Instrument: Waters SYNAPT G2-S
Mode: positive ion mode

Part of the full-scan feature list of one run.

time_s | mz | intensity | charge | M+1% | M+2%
44 | 319.161 | 1.6e3 | - | - | -
44 | 408.052 | 1.2e3 | - | - | -
44 | 267.096 | 9.6e2 | - | - | -
44 | 246.133 | 9.6e2 | - | - | -
44 | 108.044 | 9.3e2 | - | - | -
44 | 234.133 | 8.8e2 | - | - | -
44 | 187.071 | 8.4e2 | - | - | -
44 | 203.102 | 8.0e2 | - | - | -
44 | 359.191 | 6.7e2 | - | - | -
44 | 453.123 | 6.5e2 | - | - | -
44 | 251.070 | 6.0e2 | - | - | -
45 | 144.066 | 4.0e3 | - | - | -
45 | 289.055 | 3.8e3 | - | - | -
45 | 112.039 | 3.1e3 | - | - | -
45 | 144.113 | 3.1e3 | - | - | -
45 | 208.063 | 2.2e3 | - | - | -
45 | 353.112 | 2.0e3 | - | - | -
45 | 135.029 | 1.7e3 | - | - | -
45 | 188.092 | 1.7e3 | - | - | -
45 | 146.081 | 1.5e3 | - | - | -
45 | 226.070 | 1.4e3 | - | - | -
45 | 159.029 | 4.9e2 | - | - | -
46 | 345.177 | 5.7e3 | - | - | -
46 | 303.155 | 3.8e3 | - | - | -
46 | 122.060 | 3.4e3 | - | - | -
46 | 152.034 | 3.0e3 | - | - | -
46 | 124.076 | 2.9e3 | - | - | -
46 | 162.058 | 2.7e3 | - | - | -
46 | 241.129 | 2.3e3 | - | - | -
46 | 102.055 | 2.1e3 | - | - | -
46 | 246.108 | 1.9e3 | - | - | -
46 | 179.118 | 1.4e3 | - | - | -
46 | 404.997 | 8.3e2 | - | - | -
46 | 286.102 | 6.5e2 | - | - | -
47 | 127.061 | 3.8e3 | - | - | -
47 | 224.091 | 3.6e3 | - | - | -
47 | 135.005 | 2.4e3 | - | - | -
47 | 182.047 | 1.9e3 | - | - | -
47 | 162.022 | 1.8e3 | - | - | -
47 | 150.979 | 1.6e3 | - | - | -
47 | 172.060 | 1.4e3 | - | - | -
47 | 244.130 | 1.3e3 | - | - | -
47 | 148.061 | 1.1e3 | - | - | -
47 | 226.119 | 9.7e2 | - | - | -
47 | 177.033 | 9.2e2 | - | - | -
47 | 232.118 | 9.1e2 | - | - | -
47 | 111.008 | 5.5e2 | - | - | -
47 | 314.144 | 4.7e2 | - | - | -
48 | 240.095 | 7.1e3 | - | - | -
48 | 210.113 | 6.9e3 | - | - | -
48 | 113.071 | 6.1e3 | - | - | -
48 | 469.105 | 6.1e3 | - | - | -
48 | 126.055 | 6.0e3 | - | - | -
48 | 201.087 | 5.7e3 | - | - | -
48 | 274.103 | 4.6e3 | - | - | -
48 | 496.165 | 4.2e3 | - | - | -
48 | 312.111 | 4.1e3 | - | - | -
48 | 115.087 | 4.0e3 | - | - | -
48 | 271.140 | 3.7e3 | - | - | -
48 | 218.114 | 2.8e3 | - | - | -
48 | 192.102 | 2.6e3 | - | - | -
48 | 180.102 | 2.6e3 | - | - | -
48 | 316.102 | 2.5e3 | - | - | -
48 | 246.097 | 2.3e3 | - | - | -
48 | 220.129 | 2.0e3 | - | - | -
48 | 334.114 | 1.8e3 | - | - | -
48 | 183.075 | 1.7e3 | - | - | -
48 | 371.010 | 1.3e3 | - | - | -
48 | 157.097 | 1.2e3 | - | - | -
48 | 305.120 | 8.8e2 | - | - | -
48 | 303.119 | 8.8e2 | - | - | -
49 | 459.089 | 6.8e3 | - | - | -
49 | 158.129 | 5.2e3 | - | - | -
49 | 370.073 | 5.1e3 | - | - | -
49 | 443.115 | 3.9e3 | - | - | -
49 | 165.065 | 3.8e3 | - | - | -
49 | 112.087 | 3.6e3 | - | - | -
49 | 227.103 | 3.5e3 | - | - | -
49 | 171.113 | 3.2e3 | - | - | -
49 | 227.091 | 3.1e3 | - | - | -
49 | 240.134 | 2.8e3 | - | - | -
49 | 199.108 | 1.7e3 | - | - | -
49 | 203.049 | 1.3e3 | - | - | -
49 | 184.097 | 1.2e3 | - | - | -
49 | 274.129 | 8.8e2 | - | - | -
49 | 136.039 | 6.9e2 | - | - | -
49 | 387.197 | 6.6e2 | - | - | -
49 | 218.139 | 5.9e2 | - | - | -
49 | 167.118 | 5.1e2 | - | - | -
49 | 272.073 | 4.2e2 | - | - | -
51 | 261.094 | 7.6e3 | - | - | -
51 | 122.025 | 3.9e3 | - | - | -
51 | 313.139 | 3.9e3 | - | - | -
51 | 217.118 | 3.9e3 | - | - | -
51 | 243.098 | 3.5e3 | - | - | -
51 | 430.197 | 3.0e3 | - | - | -
51 | 275.160 | 2.9e3 | - | - | -
51 | 184.060 | 2.8e3 | - | - | -
51 | 189.123 | 2.5e3 | - | - | -
51 | 168.076 | 2.2e3 | - | - | -
51 | 166.049 | 2.2e3 | - | - | -
51 | 253.082 | 2.1e3 | - | - | -
51 | 204.087 | 1.8e3 | - | - | -
51 | 277.068 | 1.8e3 | - | - | -
51 | 295.128 | 1.6e3 | - | - | -
51 | 231.146 | 1.6e3 | - | - | -
51 | 288.118 | 1.5e3 | - | - | -
51 | 227.066 | 1.5e3 | - | - | -
51 | 140.034 | 1.3e3 | - | - | -
51 | 214.107 | 9.8e2 | - | - | -
51 | 245.123 | 7.1e2 | - | - | -
51 | 254.102 | 6.8e2 | - | - | -
51 | 234.098 | 4.4e2 | - | - | -
51 | 432.186 | 4.1e2 | - | - | -
52 | 399.068 | 7.6e3 | 1 | 16 | -
52 | 213.123 | 7.5e3 | - | - | -
52 | 256.082 | 6.3e3 | - | - | -
52 | 383.094 | 5.4e3 | - | - | -
52 | 264.054 | 5.2e3 | - | - | -
52 | 326.123 | 5.1e3 | 1 | 18 | -
52 | 167.071 | 4.9e3 | - | - | -
52 | 180.051 | 4.8e3 | - | - | -
52 | 124.040 | 4.6e3 | - | - | -
52 | 245.150 | 3.7e3 | - | - | -
52 | 138.091 | 3.2e3 | - | - | -
52 | 200.037 | 3.0e3 | - | - | -
52 | 218.047 | 2.9e3 | - | - | -
52 | 243.145 | 1.9e3 | - | - | -
52 | 180.113 | 1.5e3 | - | - | -
52 | 212.092 | 1.1e3 | - | - | -
52 | 267.145 | 9.6e2 | - | - | -
52 | 149.060 | 9.1e2 | - | - | -
52 | 287.160 | 6.5e2 | - | - | -
52 | 206.048 | 5.9e2 | - | - | -
52 | 358.113 | 5.1e2 | - | - | -
52 | 374.145 | 4.9e2 | - | - | -
53 | 156.066 | 7.3e3 | - | - | -
53 | 147.044 | 7.1e3 | - | - | -
53 | 233.113 | 3.6e3 | - | - | -
53 | 220.083 | 2.9e3 | - | - | -
53 | 223.108 | 2.4e3 | - | - | -
53 | 370.053 | 2.4e3 | - | - | -
53 | 284.026 | 2.3e3 | - | - | -
53 | 227.139 | 2.2e3 | - | - | -
53 | 354.079 | 2.1e3 | - | - | -
53 | 100.076 | 2.1e3 | - | - | -
53 | 332.097 | 1.9e3 | - | - | -
53 | 306.154 | 1.9e3 | - | - | -
53 | 143.082 | 1.5e3 | - | - | -
53 | 152.080 | 1.2e3 | - | - | -
53 | 178.049 | 1.1e3 | - | - | -
53 | 253.118 | 1.0e3 | - | - | -
53 | 194.067 | 9.2e2 | - | - | -
53 | 208.097 | 8.4e2 | - | - | -
53 | 275.124 | 7.8e2 | - | - | -
53 | 202.071 | 5.6e2 | - | - | -
53 | 197.128 | 3.7e2 | - | - | -
53 | 181.107 | 3.1e2 | - | - | -
54 | 215.103 | 7.1e3 | - | - | -
54 | 261.144 | 5.4e3 | 1 | 13 | -
54 | 347.156 | 2.5e3 | - | - | -
54 | 182.093 | 2.4e3 | - | - | -
54 | 197.092 | 2.1e3 | - | - | -
54 | 226.108 | 1.6e3 | - | - | -
54 | 156.981 | 1.6e3 | - | - | -
54 | 201.123 | 1.4e3 | - | - | -
54 | 300.108 | 1.1e3 | - | - | -
54 | 359.156 | 1.0e3 | - | - | -
54 | 186.022 | 9.3e2 | - | - | -
54 | 277.085 | 7.1e2 | - | - | -
54 | 210.087 | 6.0e2 | - | - | -
55 | 177.102 | 6.8e3 | - | - | -
55 | 398.068 | 4.0e3 | - | - | -
55 | 343.161 | 3.0e3 | - | - | -
55 | 191.037 | 3.0e3 | - | - | -
55 | 119.016 | 2.9e3 | - | - | -
55 | 134.081 | 2.5e3 | - | - | -
55 | 208.062 | 2.5e3 | - | - | -
55 | 329.145 | 2.5e3 | - | - | -
55 | 143.034 | 2.3e3 | - | - | -
55 | 211.119 | 2.2e3 | - | - | -
55 | 416.154 | 2.1e3 | - | - | -
55 | 223.020 | 2.0e3 | - | - | -
55 | 212.103 | 1.8e3 | - | - | -
55 | 338.087 | 1.6e3 | - | - | -
55 | 176.092 | 1.5e3 | - | - | -
55 | 195.026 | 1.4e3 | - | - | -
55 | 319.100 | 7.7e2 | - | - | -
55 | 224.103 | 6.3e2 | - | - | -
56 | 256.092 | 7.0e3 | 1 | 14 | -
56 | 187.108 | 4.6e3 | - | - | -
56 | 269.111 | 4.0e3 | - | - | -
56 | 113.023 | 4.0e3 | - | - | -
56 | 169.097 | 3.2e3 | - | - | -
56 | 180.102 | 2.8e3 | - | - | -
56 | 183.113 | 2.4e3 | - | - | -
56 | 124.076 | 2.3e3 | - | - | -
56 | 107.060 | 2.0e3 | - | - | -
56 | 242.066 | 1.9e3 | - | - | -
56 | 108.044 | 1.5e3 | - | - | -
